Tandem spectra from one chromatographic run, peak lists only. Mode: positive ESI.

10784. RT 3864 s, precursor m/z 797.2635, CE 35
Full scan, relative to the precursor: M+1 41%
very strong | 271.1330
medium | 665.1852
weak | 647.2678, 313.1862, 621.2164, 753.3387, 565.1388, 629.2552, 377.1337, 403.2119, 379.1629, 779.4754, 337.2663, 233.1785, 295.0456, 414.9494, 752.7177, 355.0808

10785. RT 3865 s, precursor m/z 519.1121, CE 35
very strong | 271.0457
medium | 433.1514
weak | 475.0735, 501.1904

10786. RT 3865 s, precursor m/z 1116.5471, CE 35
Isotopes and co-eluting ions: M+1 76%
very strong | 954.2983
strong | 792.4501
weak | 1080.4316, 918.3806, 703.3965, 900.3940, 816.4763, 791.8232, 936.2947, 774.3054, 671.3367, 834.2952, 882.4047, 996.4009, 1062.4280, 1098.4286, 685.5234, 757.2404

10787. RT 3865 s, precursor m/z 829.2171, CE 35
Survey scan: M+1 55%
very strong | 301.0448
medium | 286.0575
weak | 258.2112, 268.1229

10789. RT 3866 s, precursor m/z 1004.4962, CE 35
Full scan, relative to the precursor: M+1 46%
very strong | 986.2216
weak | 842.2546, 308.0605, 713.2764, 767.5339, 946.0497, 924.0405, 968.2710, 695.6570, 950.3594, 824.2930, 711.4424, 640.5149, 602.9447

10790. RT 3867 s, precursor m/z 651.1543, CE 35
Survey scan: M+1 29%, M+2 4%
very strong | 271.0429
strong | 519.1183
weak | 565.0624, 433.1594, 475.0303, 403.2397, 501.1631, 313.2269, 633.1989

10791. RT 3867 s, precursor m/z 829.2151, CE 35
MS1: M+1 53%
very strong | 301.0508
weak | 286.1318, 258.0852

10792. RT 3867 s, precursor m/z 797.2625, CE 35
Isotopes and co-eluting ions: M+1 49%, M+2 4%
very strong | 271.0672
strong | 272.0020, 666.2148
medium | 648.1476
weak | 665.4821, 780.1160, 622.2358, 313.2612, 446.3529, 314.0031, 754.1650, 380.1922, 604.3168, 338.1422, 630.1296, 233.0126, 751.8775, 378.2858, 664.2355, 629.1494, 433.0841, 404.0808, 415.2639, 483.3325, 350.1615, 519.3192, 257.2677, 445.4885, 391.8658, 324.2674, 358.1488, 566.1685, 376.9620, 315.1362, 753.2335, 334.1403

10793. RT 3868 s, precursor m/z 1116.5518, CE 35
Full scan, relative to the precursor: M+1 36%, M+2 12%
very strong | 955.4172
strong | 793.3674
medium | 954.5178, 792.4053
weak | 1081.3064, 919.5334, 704.4918, 775.5251, 817.2502, 1063.4949, 901.5714, 937.5375, 1099.3391, 774.5288, 918.4426, 654.4507, 883.4464, 1045.2974, 997.3667, 672.4943, 834.7161, 835.5773, 936.8539, 703.4070, 671.6688

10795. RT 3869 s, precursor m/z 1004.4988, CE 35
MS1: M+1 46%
very strong | 986.2678
medium | 842.3873
weak | 307.8906, 824.4326, 911.2737, 713.3908, 994.7184, 920.3567, 833.8198, 680.6804, 840.3397

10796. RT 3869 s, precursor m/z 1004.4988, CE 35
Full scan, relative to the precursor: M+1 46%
very strong | 987.3317
weak | 966.8927, 843.4828, 961.1802, 308.2668, 842.5959, 309.3391, 573.1152, 976.1243, 401.3113, 625.3342, 969.3578, 825.2429, 891.3881, 807.7784, 534.3521, 673.5299, 757.4975, 705.1721, 694.7156, 740.1156, 690.5123, 699.6918, 841.4396, 907.4108, 697.5203, 559.4788, 858.1531, 895.4725, 714.5642, 734.8749, 787.4403, 581.0558, 855.6123

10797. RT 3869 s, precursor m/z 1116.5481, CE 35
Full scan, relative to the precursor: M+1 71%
very strong | 955.3905
strong | 793.4071
medium | 792.3368, 954.2677
weak | 1081.1981, 704.3967, 919.4320, 901.4156, 937.5096, 1063.4105, 835.3510, 774.3234, 817.5269, 775.3912, 1099.7606, 883.4575, 997.2554, 670.9393, 866.3833, 979.5217, 859.3726, 672.1686, 1045.5514, 900.7083

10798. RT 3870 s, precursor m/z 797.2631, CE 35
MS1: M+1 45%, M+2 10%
very strong | 271.0573
strong | 272.1273, 666.2814
medium | 665.4787
weak | 754.1212, 648.3346, 622.2525, 313.2073, 377.4162, 394.7650, 735.6678, 314.1932, 380.1866, 446.2935, 647.2440, 636.2801, 434.0536, 378.1320, 780.5473, 379.0509, 427.4427, 630.6046, 475.4033, 437.7036, 392.2180, 234.0470, 242.0539, 295.2032, 456.3632

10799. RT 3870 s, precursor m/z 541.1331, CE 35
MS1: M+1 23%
very strong | 231.0770
strong | 255.1126, 377.1088, 273.1456, 523.2940
medium | 229.1087, 211.0919, 187.0532, 522.3497
weak | 359.0633, 182.8750, 409.3686, 213.0471, 351.1425, 341.0102, 487.5214, 323.1196, 505.4399, 227.0379, 375.3760, 396.2421, 453.1722, 181.1108, 437.3748, 403.0886, 465.2174, 349.4158, 280.3268, 450.7648, 368.2799, 467.2504, 483.1691, 320.3281, 497.0145, 424.1502, 476.0167

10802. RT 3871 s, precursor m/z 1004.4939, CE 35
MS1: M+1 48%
very strong | 987.2437
medium | 843.3915, 947.1637, 942.1727
weak | 842.2388, 918.8022, 961.3275, 714.6448, 722.7081, 457.1390, 594.2715, 493.0394, 849.0635, 824.9424, 901.2126, 989.9080, 844.0294, 519.1841, 857.6837, 876.1776, 711.4802, 904.2098, 941.4314, 959.6754, 481.2473, 678.7833, 718.9710, 943.1071, 308.0800

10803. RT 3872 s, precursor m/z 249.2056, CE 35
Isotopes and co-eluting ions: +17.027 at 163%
very strong | 172.9978
medium | 114.8859, 231.1420
weak | 116.9622, 174.9851, 100.9666, 207.1878, 203.1408, 191.0131, 221.1877, 189.0958, 132.8967, 147.0231, 204.9298, 170.9878, 159.0051, 134.8760

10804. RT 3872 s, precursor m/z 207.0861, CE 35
very strong | 189.0027, 151.0810
strong | 133.0609
medium | 128.9951, 145.0618, 146.9184, 88.9957, 176.0983
weak | 110.9437, 179.1256, 68.9279, 177.0481, 82.9888, 192.0795, 161.0229, 84.9001, 163.0729, 148.9840, 175.1978, 123.1307, 191.0284, 165.0644, 99.0082, 171.0249, 95.0012, 118.9724, 165.9507

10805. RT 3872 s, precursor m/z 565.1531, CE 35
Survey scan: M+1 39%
very strong | 271.0895
strong | 433.0102
weak | 403.1569, 435.3566, 546.6131, 547.4015, 529.1193, 278.7969

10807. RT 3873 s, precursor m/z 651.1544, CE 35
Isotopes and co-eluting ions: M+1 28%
very strong | 272.0777, 271.0057, 520.1491
strong | 519.2636
medium | 566.1043
weak | 434.1725, 476.2422, 489.5773, 404.1857, 501.9731, 403.0847, 433.1825, 633.7768, 501.2281, 564.9811, 624.6082, 608.1149, 634.6439

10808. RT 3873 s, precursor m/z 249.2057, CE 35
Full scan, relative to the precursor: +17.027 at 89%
very strong | 172.9243
strong | 114.9107
medium | 231.0563, 116.9139
weak | 174.9422, 100.9201, 221.1416, 188.9896, 191.0582, 133.0278, 203.1397, 193.1173, 207.2066

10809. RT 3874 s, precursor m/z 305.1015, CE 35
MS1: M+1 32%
very strong | 202.9900
weak | 287.1411

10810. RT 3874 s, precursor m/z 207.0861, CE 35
very strong | 189.1118, 151.0522
strong | 133.0016
medium | 128.8506, 144.9491, 146.9656, 88.9046, 176.0834
weak | 178.9398, 110.9115, 68.9164, 165.1382, 149.0879, 177.0347, 119.0385, 160.9966, 82.9550, 190.8892, 171.0020, 100.9625, 198.1259, 192.1637, 87.0434, 98.9858, 95.0361, 123.0914, 165.9747

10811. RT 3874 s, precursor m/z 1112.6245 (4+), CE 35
very strong | 1518.6503
strong | 1519.4135, 705.0360, 1012.9656
medium | 648.2899, 1575.4108, 1364.4513
weak | 1517.9895, 859.7675, 706.0615, 1408.6343, 639.5657, 696.6376, 648.9713, 695.8708, 1409.7786, 1413.3059, 592.2682, 737.1652, 1520.5350, 526.2919, 691.4304, 1363.7739, 1051.1233, 852.0961, 821.3248, 1069.5471, 1410.8442, 583.1716, 1014.1681, 1188.3225, 1223.5609, 989.0928, 950.5310, 1316.7646, 569.3713

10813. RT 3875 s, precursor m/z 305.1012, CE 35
very strong | 203.0131
weak | 287.1714

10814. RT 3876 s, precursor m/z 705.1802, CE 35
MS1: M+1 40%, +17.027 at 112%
very strong | 689.2528
strong | 649.2420, 662.4853, 499.3188
medium | 423.0538, 605.2593, 688.2158, 661.4521, 539.1497, 326.3394, 373.4370, 638.3288, 646.3837, 325.2956, 445.3672, 525.4240, 368.3652, 545.5143, 596.3494, 404.4682, 443.0951, 366.2142, 271.2112, 594.2812, 645.5610, 578.7225, 448.1154, 621.4765, 403.0204, 657.2216, 575.2751, 543.3322, 587.4157, 653.2703, 352.9412, 369.2658

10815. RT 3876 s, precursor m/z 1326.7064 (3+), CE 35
very strong | 1604.2219, 1356.9033, 1462.5151
strong | 1605.0452, 1463.1984, 1405.9994
medium | 771.0061, 1617.5660, 1036.1006, 1356.0372, 1406.8704, 1369.7531, 1618.2194
weak | 1476.2631, 624.1487, 1202.1210, 1167.3503, 1266.2286, 1370.7133, 1512.6978, 1118.8076, 1464.0016, 1070.2136, 1037.1263, 1475.5149, 1201.4097, 772.2634, 1419.3038, 1117.0137, 1267.2996, 606.2779, 491.1257, 1238.6619, 1371.4727, 1678.0460, 1555.6448

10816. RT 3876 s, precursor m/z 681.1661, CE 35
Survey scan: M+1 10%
very strong | 301.0989
strong | 548.9993
weak | 286.0724, 595.1098, 463.3776, 433.2825, 663.1722, 664.4558, 637.2488, 453.2531, 531.1387, 551.5350, 462.7192, 255.2134, 505.1588, 258.0712, 552.2813

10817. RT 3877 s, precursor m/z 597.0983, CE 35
very strong | 432.9673, 552.9368
strong | 579.3557
medium | 578.1396, 389.1104, 467.2874, 301.7198, 435.2284, 539.0163, 523.2359, 293.0284, 434.3740
weak | 574.6865, 569.2685, 291.3464, 400.0443, 254.0951, 468.4335, 446.9644, 561.4346, 450.2285, 543.4632, 553.7280, 464.0863, 412.6569, 425.7397, 535.2528, 530.3179, 339.3442, 234.8891, 568.1928, 510.9944, 380.6904, 239.0314, 488.9408, 285.3357

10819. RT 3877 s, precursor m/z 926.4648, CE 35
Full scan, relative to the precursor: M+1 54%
very strong | 764.2637
medium | 675.3776
weak | 643.3401, 746.3586, 890.3660, 872.3200, 788.4113, 908.3911, 641.3985, 567.0895, 806.1523, 854.4388

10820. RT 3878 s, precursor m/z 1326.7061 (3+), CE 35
very strong | 1604.3037, 1462.5570, 1356.5952
strong | 1604.9274, 1463.3605, 1405.8798, 1357.3398
medium | 771.0916, 1603.6370, 1036.1100, 1476.8783, 1370.5625, 1201.8134, 1618.2577, 624.1044, 1266.3190, 1118.9847, 1617.5372, 1735.3816
weak | 1475.8945, 1406.7300, 1595.5687, 1355.9636, 1555.7842, 1037.1423, 606.1523, 1691.7255, 1167.3669, 1605.6104, 1067.8870, 1168.3530, 1173.6261, 1420.3717, 1512.4703, 1369.0813, 625.2847

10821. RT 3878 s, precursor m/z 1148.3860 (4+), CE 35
very strong | 1334.3676
strong | 876.3782, 1369.9650, 961.2250, 926.2657, 1419.4686
medium | 1468.9885, 962.1473, 827.0710, 1609.5145
weak | 686.6675, 770.2639, 812.7767, 869.6456, 1044.5161, 905.5459, 1525.3949, 911.7202, 917.5076, 832.5892, 761.7286, 839.8965, 912.4253, 818.5902, 1320.3535, 1137.4702, 952.9441, 700.0397, 1372.4283, 1425.3511, 641.3617, 825.9457, 1495.9940, 893.4606, 1357.3654, 776.3113

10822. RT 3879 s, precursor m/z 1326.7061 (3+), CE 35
very strong | 1604.0085, 1462.4592
strong | 1405.8212, 1617.2380, 1356.1495
medium | 1370.2688, 1475.4070, 1369.4077, 1476.1844, 1356.8932, 1118.7504, 1418.8876, 1617.9225, 1036.2324, 1201.4751, 771.1827
weak | 1690.8617, 1026.7726, 1167.3579, 1748.6149, 1214.7507, 1569.3517, 1238.6642, 1478.0715, 1127.6107, 1008.5332, 1512.1256, 1203.5209, 909.6003, 1220.5698, 1595.0724, 1420.3812, 1677.5042, 624.1636, 1407.1422, 766.1608

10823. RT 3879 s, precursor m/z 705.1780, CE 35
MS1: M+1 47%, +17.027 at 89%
very strong | 689.0200
medium | 601.0668, 625.8676, 687.8254, 609.6434, 500.6542, 538.5346, 558.9639, 557.3757, 549.3289, 630.7373, 435.1326, 559.6390, 663.2759, 647.4281, 527.4531, 494.3789, 605.2963, 543.0878, 645.4871, 671.3713, 614.6434, 476.4650, 453.2664, 661.3394, 437.3594, 639.6971
weak | 315.3090, 659.7579, 495.3710, 639.0552, 670.3386, 556.3585, 619.5278, 573.0369, 667.0204

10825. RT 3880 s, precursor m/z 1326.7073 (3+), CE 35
very strong | 1604.4039
strong | 1462.7650, 1356.3550
medium | 1617.5680, 771.0891, 1462.1641, 1405.7220, 1475.8558, 1369.6409, 1370.4348, 1406.4208, 1603.6682, 1036.1976
weak | 1357.2998, 1201.5499, 1618.2898, 1463.4976, 1202.1765, 1555.4310, 1118.9384, 1511.7557, 1419.7477, 1476.8872, 1070.2332, 1677.6676, 1735.2135, 606.2136, 1266.1398, 1167.4757, 1026.3688, 1215.1313, 742.9651, 1407.2079, 1037.1171, 624.3827, 570.2721

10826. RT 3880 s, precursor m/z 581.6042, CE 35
very strong | 563.1479
strong | 417.0869, 537.2150, 287.0480
medium | 435.2007, 538.1613, 407.4847, 523.3740, 467.2420, 521.3165, 449.2603, 373.1821, 401.0425, 495.1879, 341.0144, 493.3428, 500.2950, 499.3972, 461.2320, 545.3214, 207.0433, 550.1657, 547.3399, 391.3599, 564.1474
weak | 293.1257, 380.9467, 313.1763, 567.2302, 465.4218, 507.1317, 365.2064, 354.9918, 394.1985, 307.9156, 418.1584

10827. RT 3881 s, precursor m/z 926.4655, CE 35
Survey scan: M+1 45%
very strong | 764.2903
medium | 675.5302
weak | 643.2717, 746.2720, 890.4550, 788.5063, 872.5535, 854.5832, 728.8299, 806.3168, 770.5735, 551.1655, 751.4167

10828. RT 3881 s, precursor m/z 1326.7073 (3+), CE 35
very strong | 1604.0098
strong | 1356.4153, 1462.3505, 1475.5182
medium | 1405.9883, 1617.8569, 1617.0861, 1370.0933, 1419.5797, 770.9834, 1369.3367, 1618.6879, 1476.4320, 1035.9149
weak | 1418.9718, 1677.5002, 1118.8385, 1463.0929, 1067.0743, 1201.7499, 1266.4285, 606.1995, 1069.8176, 1214.7799, 1308.5110, 1167.2432, 1735.1868, 1127.6327, 724.9786, 624.1671, 1370.9017, 772.0048, 1569.4293, 1149.8912, 1691.2596, 1555.5707

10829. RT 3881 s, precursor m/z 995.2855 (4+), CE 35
very strong | 1069.9261
strong | 1356.2693, 1130.8381, 1215.2222, 975.6375
medium | 909.0013, 1880.1688, 1079.9570, 1053.7802, 861.0587, 913.7816, 771.3598, 1239.6796, 725.0216, 1244.4059, 938.2987, 955.9879, 1186.7223, 1270.6000, 507.2269, 850.0040, 763.3832, 1080.9276
weak | 692.9443, 947.4808, 803.3236, 1194.6080, 805.8542, 429.4181, 366.2024, 1119.1119, 441.3058, 1604.5697, 1843.8777, 503.1133, 505.6090

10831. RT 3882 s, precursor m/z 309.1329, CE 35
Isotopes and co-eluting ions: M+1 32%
very strong | 229.1238
medium | 291.1740, 213.1213, 245.1776, 119.0761, 203.1339, 273.1976
weak | 199.1285, 217.2041, 211.1665, 185.0815, 126.9134, 227.1131, 255.2419, 201.0842, 146.9527, 173.0839, 169.1168, 263.3229, 251.1699, 164.9708, 231.0016, 157.1266, 247.1630, 145.1049, 171.1289, 209.1496, 137.0139, 175.1184, 159.1116, 180.8526, 191.1365, 90.9184, 189.0166, 183.1169, 133.1554

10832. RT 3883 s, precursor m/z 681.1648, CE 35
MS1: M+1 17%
very strong | 301.1598
strong | 549.1193
medium | 286.0927
weak | 595.2275, 463.2377, 505.1833, 531.0602, 551.0254, 662.7517, 519.2381, 551.9828, 435.1014, 637.2114, 258.0895, 469.4520, 405.2422, 593.8856, 433.1061, 599.3629

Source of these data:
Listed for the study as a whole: Petroselinum crispum, blank sample
Instrument: LTQ-FT (Thermo Fisher Scientific)
This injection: treatment: greenhouse grown; tissue: shoot; cultivar: Paramount; organism: Petroselinum crispum
Data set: LC-MS analysis of parsley
